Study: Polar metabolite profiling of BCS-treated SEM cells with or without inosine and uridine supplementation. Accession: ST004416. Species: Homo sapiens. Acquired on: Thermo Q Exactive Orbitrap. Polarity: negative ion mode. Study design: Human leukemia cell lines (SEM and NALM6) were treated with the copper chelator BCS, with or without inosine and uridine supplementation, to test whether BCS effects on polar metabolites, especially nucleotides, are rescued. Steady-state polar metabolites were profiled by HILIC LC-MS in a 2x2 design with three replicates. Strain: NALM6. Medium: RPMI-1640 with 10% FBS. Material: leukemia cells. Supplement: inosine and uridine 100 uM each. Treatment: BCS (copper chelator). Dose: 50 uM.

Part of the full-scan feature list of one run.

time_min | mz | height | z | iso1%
7.85 | 141.021 | 1.6e5 | - | -
7.87 | 346.056 | 1.7e6 | 1 | 12
7.87 | 255.992 | 1.2e6 | - | -
7.87 | 439.090 | 8.0e5 | - | -
7.87 | 432.024 | 4.7e5 | - | -
7.87 | 437.074 | 3.3e5 | - | -
7.87 | 226.939 | 2.8e5 | - | -
7.87 | 379.032 | 1.9e5 | - | -
7.87 | 320.965 | 1.6e5 | - | -
7.87 | 344.031 | 1.4e5 | - | -
7.89 | 407.063 | 4.4e5 | - | -
7.89 | 168.044 | 4.2e5 | - | -
7.89 | 465.069 | 4.1e5 | - | -
7.89 | 124.000 | 2.4e5 | - | -
7.89 | 333.067 | 2.4e5 | - | -
7.89 | 438.093 | 2.3e5 | - | -
7.89 | 114.057 | 2.2e5 | - | -
7.89 | 409.079 | 2.2e5 | - | -
7.89 | 207.052 | 2.1e5 | - | -
7.89 | 155.994 | 1.5e5 | - | -
7.89 | 253.057 | 1.5e5 | - | -
7.89 | 139.024 | 1.2e5 | - | -
7.91 | 383.985 | 7.9e5 | - | -
7.91 | 332.075 | 6.9e5 | - | -
7.91 | 379.069 | 6.6e5 | - | -
7.91 | 419.064 | 5.6e5 | - | -
7.91 | 270.946 | 3.7e5 | - | -
7.91 | 122.026 | 2.9e5 | - | -
7.91 | 272.944 | 2.7e5 | - | -
7.91 | 378.073 | 1.7e5 | - | -
7.91 | 138.016 | 1.6e5 | - | -
7.91 | 367.973 | 1.2e5 | - | -
7.91 | 134.048 | 1.0e5 | - | -
7.93 | 563.949 | 9.5e5 | 1 | 23
7.93 | 254.951 | 5.6e5 | - | -
7.93 | 340.060 | 5.4e5 | - | -
7.93 | 331.047 | 4.9e5 | - | -
7.93 | 256.949 | 4.2e5 | - | -
7.93 | 495.079 | 3.7e5 | - | -
7.93 | 141.982 | 3.0e5 | - | -
7.93 | 166.055 | 3.0e5 | - | -
7.93 | 391.069 | 2.4e5 | - | -
7.93 | 281.470 | 2.2e5 | - | -
7.93 | 95.980 | 1.7e5 | - | -
7.93 | 78.919 | 1.6e5 | - | -
7.93 | 175.006 | 1.5e5 | - | -
7.93 | 181.073 | 1.5e5 | - | -
7.93 | 362.052 | 1.1e5 | - | -
7.95 | 461.074 | 8.8e5 | 1 | 21
7.95 | 698.081 | 7.8e5 | 1 | 29
7.95 | 576.031 | 4.9e5 | - | -
7.95 | 86.025 | 1.4e5 | - | -
7.95 | 144.032 | 1.3e5 | - | -
7.97 | 540.053 | 1.6e6 | 1 | 19
7.97 | 449.074 | 8.7e5 | - | -
7.97 | 251.077 | 5.2e5 | - | -
7.97 | 212.076 | 3.1e5 | - | -
7.97 | 448.078 | 3.1e5 | - | -
7.97 | 441.088 | 3.0e5 | - | -
7.97 | 417.048 | 2.9e5 | - | -
7.97 | 130.089 | 2.7e5 | - | -
7.97 | 389.053 | 2.6e5 | - | -
7.97 | 410.960 | 1.6e5 | - | -
7.97 | 608.941 | 1.1e5 | - | -
7.99 | 151.005 | 1.8e6 | 1 | 8
7.99 | 335.062 | 1.3e6 | - | -
7.99 | 121.031 | 3.4e5 | - | -
7.99 | 445.043 | 3.2e5 | - | -
7.99 | 167.000 | 2.9e5 | - | -
7.99 | 110.026 | 2.6e5 | - | -
7.99 | 377.072 | 2.5e5 | - | -
7.99 | 238.979 | 2.0e5 | - | -
7.99 | 136.042 | 1.8e5 | - | -
8.01 | 108.013 | 4.7e5 | - | -
8.01 | 179.057 | 4.2e5 | - | -
8.01 | 87.045 | 2.3e5 | - | -
8.01 | 264.072 | 1.7e5 | - | -
8.01 | 153.032 | 1.7e5 | - | -
8.01 | 854.134 | 1.6e5 | - | -
8.01 | 112.053 | 1.3e5 | - | -
8.03 | 255.233 | 8.5e5 | - | -
8.03 | 346.046 | 6.2e5 | - | -
8.03 | 287.041 | 4.3e5 | - | -
8.03 | 293.176 | 3.2e5 | - | -
8.03 | 226.018 | 3.2e5 | - | -
8.03 | 123.010 | 3.1e5 | - | -
8.03 | 76.970 | 3.0e5 | - | -
8.03 | 146.060 | 2.6e5 | - | -
8.03 | 503.054 | 2.1e5 | - | -
8.04 | 838.139 | 1.6e6 | - | -
8.04 | 408.059 | 9.1e5 | - | -
8.04 | 570.998 | 9.0e5 | - | -
8.04 | 165.021 | 8.2e5 | - | -
8.04 | 421.062 | 7.5e5 | 1 | 21
8.04 | 138.987 | 5.6e5 | - | -
8.04 | 787.120 | 5.0e5 | - | -
8.04 | 433.044 | 3.0e5 | - | -
8.04 | 197.007 | 2.8e5 | - | -
8.04 | 316.035 | 2.6e5 | - | -
8.04 | 109.042 | 2.4e5 | - | -
